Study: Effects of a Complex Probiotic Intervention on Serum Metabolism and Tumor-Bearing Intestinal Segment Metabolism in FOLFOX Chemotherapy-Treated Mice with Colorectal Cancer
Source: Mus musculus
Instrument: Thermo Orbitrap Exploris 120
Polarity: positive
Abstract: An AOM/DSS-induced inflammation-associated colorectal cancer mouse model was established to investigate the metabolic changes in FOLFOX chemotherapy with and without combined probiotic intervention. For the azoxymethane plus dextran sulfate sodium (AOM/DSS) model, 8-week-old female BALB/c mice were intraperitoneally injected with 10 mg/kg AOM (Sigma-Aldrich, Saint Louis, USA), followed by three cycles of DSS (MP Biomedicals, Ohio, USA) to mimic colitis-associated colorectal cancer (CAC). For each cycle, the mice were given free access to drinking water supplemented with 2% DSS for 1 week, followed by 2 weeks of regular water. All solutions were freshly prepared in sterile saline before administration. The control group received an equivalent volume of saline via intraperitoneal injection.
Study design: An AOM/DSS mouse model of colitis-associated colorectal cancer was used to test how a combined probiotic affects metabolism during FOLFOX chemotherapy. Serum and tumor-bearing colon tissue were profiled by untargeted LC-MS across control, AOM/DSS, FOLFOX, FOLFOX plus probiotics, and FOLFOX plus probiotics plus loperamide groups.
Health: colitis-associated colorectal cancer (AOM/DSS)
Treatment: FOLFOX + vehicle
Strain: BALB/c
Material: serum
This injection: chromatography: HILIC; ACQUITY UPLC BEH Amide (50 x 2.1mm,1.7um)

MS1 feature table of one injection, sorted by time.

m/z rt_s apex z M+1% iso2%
194.102 251 4.9e4 - - -
139.051 251 4.7e4 - - -
365.174 251 1.7e5 1 16 -
247.129 251 1.7e5 - - -
285.120 251 1.4e5 - - -
180.895 251 1.1e5 - - -
168.077 251 1.1e5 - - -
111.067 251 7.4e4 - - -
320.083 251 5.0e4 - - -
322.826 251 4.3e4 - - -
351.159 252 3.9e5 1 14 -
443.237 252 1.4e5 - - -
174.099 252 1.3e5 - - -
188.176 252 8.9e4 - - -
232.141 253 5.5e5 1 8 -
233.113 253 3.1e5 - - -
174.135 253 1.7e5 - - -
203.139 253 1.6e5 - - -
262.103 253 1.4e5 - - -
126.066 253 5.2e4 - - -
180.088 254 4.2e5 - - -
173.021 254 1.6e5 - - -
216.985 254 6.7e4 - - -
185.032 254 4.5e4 - - -
182.058 254 4.3e4 - - -
327.080 255 3.9e5 - - -
305.098 255 2.5e5 - - -
186.099 255 1.2e5 - - -
156.066 255 7.4e4 - - -
163.050 255 6.3e4 - - -
98.984 255 6.2e4 - - -
126.103 255 4.8e4 - - -
156.088 255 1.3e5 - - -
212.043 255 1.0e5 - - -
211.192 255 6.6e4 - - -
426.246 256 2.7e6 1 20 3
353.027 256 9.0e5 - - -
304.162 256 8.7e5 1 11 -
266.160 256 2.6e5 - - -
429.012 256 2.5e5 - - -
450.994 256 2.2e5 - - -
375.009 256 1.9e5 - - -
472.976 256 1.5e5 - - -
430.162 256 1.1e5 - - -
143.082 256 8.6e4 - - -
280.092 256 6.0e4 - - -
196.072 256 5.4e4 - - -
290.146 256 4.6e4 - - -
83.061 257 9.4e5 - - -
407.229 257 7.5e4 - - -
597.786 258 5.8e5 2 60 -
608.777 258 8.3e4 2 59 -
429.211 258 5.4e4 - - -
204.134 259 1.5e5 - - -
156.949 259 7.8e4 - - -
272.172 260 9.9e4 - - -
551.239 260 9.0e4 - - -
289.126 261 6.4e5 - - -
140.093 261 5.4e5 1 6 -
128.954 261 7.5e4 - - -
123.067 261 4.5e4 - - -
734.353 262 2.5e5 2 63 -
777.869 262 1.2e5 2 75 -
648.311 262 8.2e4 - - -
369.225 262 7.5e5 1 15 -
198.135 262 2.1e5 - - -
156.068 262 1.4e5 - - -
253.203 262 6.6e4 - - -
269.115 263 1.7e5 - - -
537.223 263 1.2e5 - - -
796.841 263 8.0e4 - - -
290.129 263 4.9e4 - - -
276.155 263 4.5e4 - - -
266.160 264 2.4e5 - - -
577.765 264 9.5e4 2 66 -
277.103 265 2.5e5 1 22 -
288.167 265 5.4e4 - - -
144.928 265 5.3e4 - - -
404.175 266 1.8e5 1 20 -
158.104 266 9.4e4 - - -
255.134 266 8.0e4 - - -
172.923 266 6.2e4 - - -
712.831 267 8.3e5 2 73 -
662.308 267 5.0e5 2 67 -
332.193 267 1.5e5 - - -
723.822 267 1.0e5 2 74 -
225.124 268 2.1e5 1 11 -
337.172 268 1.8e5 - - -
405.162 268 1.4e5 - - -
149.129 268 7.9e4 - - -
239.139 268 4.4e4 - - -
295.150 269 8.4e4 - - -
170.083 269 6.3e4 - - -
201.135 269 4.8e4 - - -
548.252 270 2.1e5 2 56 -
239.187 270 5.9e4 - - -
200.041 270 5.2e4 - - -
591.768 270 5.0e4 - - -
783.335 271 2.8e5 2 75 -
177.123 271 1.8e5 - - -
791.848 271 1.6e5 2 76 -
794.325 271 1.4e5 2 83 -
233.150 272 1.3e6 - - -
110.071 273 1.7e6 - - -
288.088 273 9.2e4 - - -
194.118 273 4.5e4 - - -
770.345 274 1.3e6 2 71 -
831.860 274 7.3e5 2 89 -
781.336 274 2.4e5 2 70 -
359.125 274 2.2e5 - - -
870.427 274 1.9e5 2 112 -
281.049 274 1.8e5 - - -
842.850 274 1.6e5 2 72 -
375.099 274 1.5e5 - - -
839.847 274 1.5e5 2 77 -
91.208 274 1.1e5 - - -
386.124 274 9.2e4 - - -
850.838 274 8.4e4 - - -
402.098 274 8.1e4 - - -
446.136 274 6.1e4 - - -
789.324 274 5.9e4 - - -
205.118 274 5.9e4 - - -
252.157 274 5.7e4 - - -
219.134 274 5.3e4 - - -
280.091 274 4.7e4 - - -
307.150 274 4.4e4 - - -
297.022 274 5.1e4 - - -
798.842 274 4.6e4 - - -
238.192 274 4.5e4 - - -
178.059 275 1.2e5 - - -
798.342 275 9.7e4 - - -
599.616 275 8.5e4 3 73 -
815.858 275 8.2e4 2 80 -
936.814 275 7.2e4 3 141 -
898.920 276 2.5e5 2 89 -
318.203 276 1.8e5 - - -
606.943 276 1.0e5 3 81 -
848.395 276 5.9e4 2 101 -
818.335 276 5.3e4 - - -
1095.913 276 4.7e4 - - -
806.337 277 1.6e5 1 44 -
814.851 277 9.6e4 - - -
316.979 277 4.4e4 - - -
184.073 277 2.8e6 1 5 -
304.162 277 8.5e5 1 11 -
262.051 277 3.5e5 - - -
1093.417 277 1.0e5 - - -
206.055 277 8.3e4 - - -
247.165 277 7.9e4 - - -
239.001 277 7.4e4 - - -
433.204 277 5.4e4 - - -
290.171 277 5.1e4 - - -
318.130 278 8.8e4 - - -
1093.541 278 8.5e4 - - -
1090.291 279 6.1e4 - - -
142.035 279 5.9e4 - - -
1093.169 280 1.3e5 1 30 -
1090.542 280 9.6e4 - - -
217.155 280 9.6e4 - - -
1090.417 280 7.5e4 - - -
1095.789 280 6.7e4 - - -
1092.041 280 5.2e4 - - -
241.031 280 5.1e4 - - -
276.156 281 4.6e5 1 12 -
1092.166 281 5.7e4 - - -
1093.915 281 5.7e4 1 61 -
1090.165 281 5.3e4 - - -
969.818 281 4.7e4 - - -
1091.915 281 4.6e4 2 203 -
110.071 281 2.0e6 - - -
156.084 281 2.5e5 - - -
1096.163 281 4.9e4 - - -
234.054 281 4.9e4 - - -
1091.290 281 4.4e4 2 83 -
156.085 282 2.3e5 - - -
1093.292 282 1.3e5 1 30 -
198.135 282 8.2e4 - - -
82.053 282 7.5e4 - - -
257.100 282 4.9e4 - - -
93.045 282 4.6e4 - - -
221.150 283 5.7e5 1 9 -
124.087 283 2.5e5 - - -
158.165 283 6.4e4 - - -
156.090 283 6.0e4 - - -
375.224 284 5.4e5 - - -
399.145 284 9.9e4 - - -
204.147 284 9.2e4 - - -
971.597 284 8.7e4 - - -
194.033 284 5.1e4 - - -
623.319 284 4.7e4 3 110 -
1091.417 284 4.5e4 - - -
110.071 285 2.1e6 1 5 -
642.326 285 2.6e5 3 94 -
242.642 285 9.4e5 2 24 -
427.095 285 1.6e5 1 14 -
484.277 285 1.5e5 - - -
1090.668 285 1.3e5 - - -
289.140 285 9.8e4 - - -
1092.292 285 9.0e4 2 211 -
1095.665 285 6.7e4 - - -
